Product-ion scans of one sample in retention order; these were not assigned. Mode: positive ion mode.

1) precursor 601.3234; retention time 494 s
mz 601.323 intens 100 | mz 315.104 intens 36 | mz 545.259 intens 16 | mz 527.248 intens 15 | mz 259.039 intens 14 | mz 179.072 intens 12 | mz 499.253 intens 11 | mz 471.185 intens 10 | mz 528.252 intens 5 | mz 546.263 intens 5 | mz 501.269 intens 4 | mz 316.107 intens 4 | mz 443.190 intens 4 | mz 500.256 intens 3

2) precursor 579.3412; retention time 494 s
mz 263.001 intens 100 | mz 180.994 intens 47 | mz 235.005 intens 31 | mz 244.990 intens 19 | mz 319.064 intens 15 | mz 199.005 intens 10 | mz 264.005 intens 10 | mz 237.057 intens 8 | mz 162.983 intens 8 | mz 216.994 intens 8 | mz 219.009 intens 7 | mz 449.204 intens 7 | mz 152.999 intens 6 | mz 375.128 intens 6

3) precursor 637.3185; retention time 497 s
mz 581.254 intens 100 | mz 637.318 intens 39 | mz 393.095 intens 37 | mz 582.258 intens 33 | mz 525.190 intens 32 | mz 337.030 intens 25 | mz 147.120 intens 8 | mz 526.195 intens 8 | mz 394.098 intens 6 | mz 583.259 intens 6 | mz 469.127 intens 5 | mz 239.052 intens 4 | mz 338.035 intens 3

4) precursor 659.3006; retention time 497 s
mz 659.301 intens 100 | mz 657.468 intens 13 | mz 583.257 intens 2 | mz 656.467 intens 2 | mz 601.315 intens 1 | mz 639.333 intens 1 | mz 177.117 intens 1 | mz 584.264 intens 1 | mz 581.259 intens 1 | mz 582.252 intens 1

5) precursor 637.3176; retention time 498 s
mz 581.254 intens 100 | mz 393.094 intens 41 | mz 582.257 intens 36 | mz 637.318 intens 35 | mz 525.190 intens 34 | mz 337.030 intens 28 | mz 526.194 intens 9 | mz 147.120 intens 9 | mz 583.261 intens 7 | mz 394.099 intens 6 | mz 469.126 intens 6 | mz 239.052 intens 4 | mz 338.034 intens 3 | mz 325.207 intens 3

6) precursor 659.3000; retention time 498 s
mz 659.301 intens 100 | mz 657.465 intens 17 | mz 639.325 intens 2 | mz 657.381 intens 2 | mz 391.183 intens 2 | mz 656.482 intens 2 | mz 640.325 intens 1 | mz 583.257 intens 1 | mz 107.086 intens 1

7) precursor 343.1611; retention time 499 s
mz 163.079 intens 100 | mz 105.036 intens 76 | mz 164.083 intens 12 | mz 106.040 intens 7

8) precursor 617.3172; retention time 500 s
mz 617.318 intens 100 | mz 540.016 intens 91 | mz 478.000 intens 40 | mz 315.102 intens 32 | mz 558.026 intens 32 | mz 269.142 intens 25 | mz 393.978 intens 18 | mz 476.004 intens 16 | mz 455.998 intens 15 | mz 561.252 intens 15 | mz 259.041 intens 15 | mz 389.177 intens 14 | mz 615.452 intens 13 | mz 413.985 intens 13

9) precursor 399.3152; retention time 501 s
mz 399.315 intens 100 | mz 380.327 intens 15 | mz 149.065 intens 8 | mz 140.075 intens 6 | mz 381.321 intens 5 | mz 311.302 intens 5 | mz 197.015 intens 5

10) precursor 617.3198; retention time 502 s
mz 617.318 intens 100 | mz 540.016 intens 73 | mz 558.024 intens 28 | mz 315.104 intens 27 | mz 477.997 intens 25 | mz 269.141 intens 22 | mz 455.997 intens 15 | mz 393.977 intens 15 | mz 389.178 intens 15 | mz 259.041 intens 15 | mz 561.256 intens 14 | mz 476.002 intens 12 | mz 413.984 intens 11 | mz 615.442 intens 9

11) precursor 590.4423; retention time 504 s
mz 587.425 intens 100 | mz 588.428 intens 43 | mz 411.371 intens 12 | mz 157.125 intens 11 | mz 87.045 intens 10 | mz 117.094 intens 10 | mz 175.137 intens 10 | mz 590.436 intens 6 | mz 115.078 intens 5 | mz 99.084 intens 5 | mz 337.111 intens 5 | mz 108.088 intens 4 | mz 587.319 intens 4 | mz 180.996 intens 3

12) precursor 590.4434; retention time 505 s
mz 587.422 intens 100 | mz 588.425 intens 40 | mz 411.368 intens 33 | mz 117.094 intens 16 | mz 412.379 intens 15 | mz 175.136 intens 12 | mz 590.439 intens 9 | mz 121.103 intens 8 | mz 337.116 intens 8 | mz 115.075 intens 7 | mz 233.179 intens 7 | mz 180.998 intens 7 | mz 87.048 intens 6 | mz 81.072 intens 6

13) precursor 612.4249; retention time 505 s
mz 612.426 intens 100 | mz 609.414 intens 10 | mz 609.358 intens 7 | mz 317.176 intens 6 | mz 610.422 intens 3 | mz 337.108 intens 3 | mz 389.260 intens 3 | mz 505.333 intens 2 | mz 283.270 intens 2 | mz 115.082 intens 2 | mz 180.998 intens 2 | mz 295.232 intens 2 | mz 505.301 intens 2 | mz 259.039 intens 2

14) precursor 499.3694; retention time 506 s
mz 499.370 intens 100 | mz 497.375 intens 9 | mz 497.333 intens 4 | mz 497.286 intens 3 | mz 261.113 intens 3

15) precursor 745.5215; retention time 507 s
mz 745.521 intens 100 | mz 310.291 intens 2 | mz 743.491 intens 2 | mz 743.540 intens 2 | mz 743.442 intens 1 | mz 184.078 intens 1 | mz 309.285 intens 1 | mz 337.113 intens 1 | mz 742.515 intens 1 | mz 365.137 intens 1 | mz 699.486 intens 1 | mz 133.092 intens 1

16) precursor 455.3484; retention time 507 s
mz 455.345 intens 100 | mz 453.349 intens 18 | mz 437.347 intens 15 | mz 107.088 intens 6 | mz 123.117 intens 5 | mz 147.122 intens 5 | mz 452.332 intens 5 | mz 149.136 intens 5 | mz 395.334 intens 5 | mz 149.064 intens 5 | mz 119.090 intens 4 | mz 435.330 intens 4 | mz 438.352 intens 4 | mz 109.105 intens 4

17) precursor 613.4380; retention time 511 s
mz 613.440 intens 100 | mz 611.417 intens 23 | mz 611.919 intens 13 | mz 317.178 intens 2 | mz 610.347 intens 1 | mz 610.424 intens 1 | mz 337.117 intens 1 | mz 310.287 intens 1

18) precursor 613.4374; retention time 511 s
mz 613.440 intens 100 | mz 611.416 intens 18 | mz 611.916 intens 11 | mz 317.178 intens 3 | mz 610.356 intens 2 | mz 310.289 intens 1 | mz 610.397 intens 1 | mz 318.186 intens 1 | mz 609.922 intens 1 | mz 309.290 intens 1

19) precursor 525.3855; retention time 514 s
mz 525.384 intens 100 | mz 523.372 intens 10 | mz 522.607 intens 4 | mz 523.614 intens 2 | mz 203.183 intens 2 | mz 135.121 intens 2

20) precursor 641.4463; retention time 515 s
mz 641.445 intens 100 | mz 325.204 intens 9 | mz 337.110 intens 7 | mz 117.093 intens 3 | mz 621.433 intens 2 | mz 639.434 intens 2 | mz 305.164 intens 2 | mz 326.212 intens 2 | mz 175.136 intens 2 | mz 447.296 intens 2 | mz 338.113 intens 2 | mz 389.258 intens 1 | mz 622.440 intens 1 | mz 157.104 intens 1

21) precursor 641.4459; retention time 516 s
mz 641.445 intens 100 | mz 325.206 intens 8 | mz 337.110 intens 7 | mz 447.300 intens 3 | mz 117.092 intens 3 | mz 305.163 intens 2 | mz 175.137 intens 2 | mz 639.434 intens 2 | mz 505.339 intens 2 | mz 303.149 intens 1 | mz 186.126 intens 1 | mz 639.370 intens 1 | mz 326.211 intens 1 | mz 338.113 intens 1

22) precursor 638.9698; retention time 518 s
mz 325.206 intens 100 | mz 337.109 intens 86 | mz 117.092 intens 24 | mz 175.134 intens 24 | mz 635.428 intens 23 | mz 389.258 intens 22 | mz 505.337 intens 21 | mz 635.494 intens 20 | mz 637.437 intens 18 | mz 326.209 intens 16 | mz 636.487 intens 13 | mz 447.299 intens 12 | mz 636.429 intens 11 | mz 525.187 intens 11

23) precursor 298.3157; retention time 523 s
mz 298.315 intens 100 | mz 256.267 intens 59 | mz 257.275 intens 7 | mz 238.253 intens 4

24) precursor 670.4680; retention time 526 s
mz 670.468 intens 100 | mz 667.522 intens 5 | mz 365.144 intens 4 | mz 389.260 intens 3 | mz 117.092 intens 3 | mz 563.387 intens 3 | mz 325.204 intens 2 | mz 668.513 intens 2 | mz 313.201 intens 2 | mz 667.449 intens 2 | mz 447.303 intens 1 | mz 326.208 intens 1 | mz 175.137 intens 1 | mz 505.348 intens 1

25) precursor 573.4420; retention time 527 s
mz 573.443 intens 100 | mz 337.111 intens 27 | mz 365.143 intens 9 | mz 261.114 intens 8 | mz 571.425 intens 6 | mz 257.033 intens 6 | mz 366.142 intens 5 | mz 338.110 intens 4 | mz 199.136 intens 3 | mz 149.059 intens 3

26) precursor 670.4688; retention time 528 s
mz 670.468 intens 100 | mz 117.093 intens 3 | mz 447.300 intens 2 | mz 389.257 intens 2 | mz 175.136 intens 2 | mz 667.527 intens 2 | mz 505.339 intens 2 | mz 407.208 intens 2 | mz 365.142 intens 2 | mz 325.204 intens 2 | mz 157.106 intens 2 | mz 331.215 intens 1 | mz 621.431 intens 1 | mz 668.529 intens 1

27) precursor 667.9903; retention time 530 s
mz 505.349 intens 100 | mz 447.299 intens 94 | mz 117.093 intens 91 | mz 665.512 intens 90 | mz 365.143 intens 87 | mz 175.134 intens 76 | mz 389.256 intens 68 | mz 563.391 intens 68 | mz 233.179 intens 61 | mz 337.114 intens 57 | mz 313.202 intens 53 | mz 157.106 intens 51 | mz 664.473 intens 44 | mz 621.422 intens 43

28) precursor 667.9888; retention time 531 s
mz 117.092 intens 100 | mz 665.506 intens 98 | mz 337.111 intens 79 | mz 447.300 intens 72 | mz 563.385 intens 66 | mz 389.259 intens 63 | mz 175.136 intens 62 | mz 365.140 intens 59 | mz 505.339 intens 56 | mz 407.211 intens 53 | mz 621.431 intens 49 | mz 313.207 intens 45 | mz 186.130 intens 45 | mz 325.201 intens 35

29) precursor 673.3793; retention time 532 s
mz 670.466 intens 100 | mz 670.969 intens 80 | mz 671.470 intens 38 | mz 673.379 intens 19 | mz 669.961 intens 13 | mz 407.211 intens 10 | mz 365.141 intens 7 | mz 337.112 intens 5

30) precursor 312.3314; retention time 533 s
mz 312.332 intens 100 | mz 149.062 intens 59 | mz 105.035 intens 23 | mz 88.077 intens 16 | mz 150.069 intens 5 | mz 95.052 intens 2

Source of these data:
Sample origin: Homo sapiens
MS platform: maXis
Preparation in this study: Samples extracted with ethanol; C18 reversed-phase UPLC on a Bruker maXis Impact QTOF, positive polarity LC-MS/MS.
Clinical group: healthy late preterm infant
Material: oral cavity swab
Method: C18 RP-UPLC maXis Impact positive mode
Keywords: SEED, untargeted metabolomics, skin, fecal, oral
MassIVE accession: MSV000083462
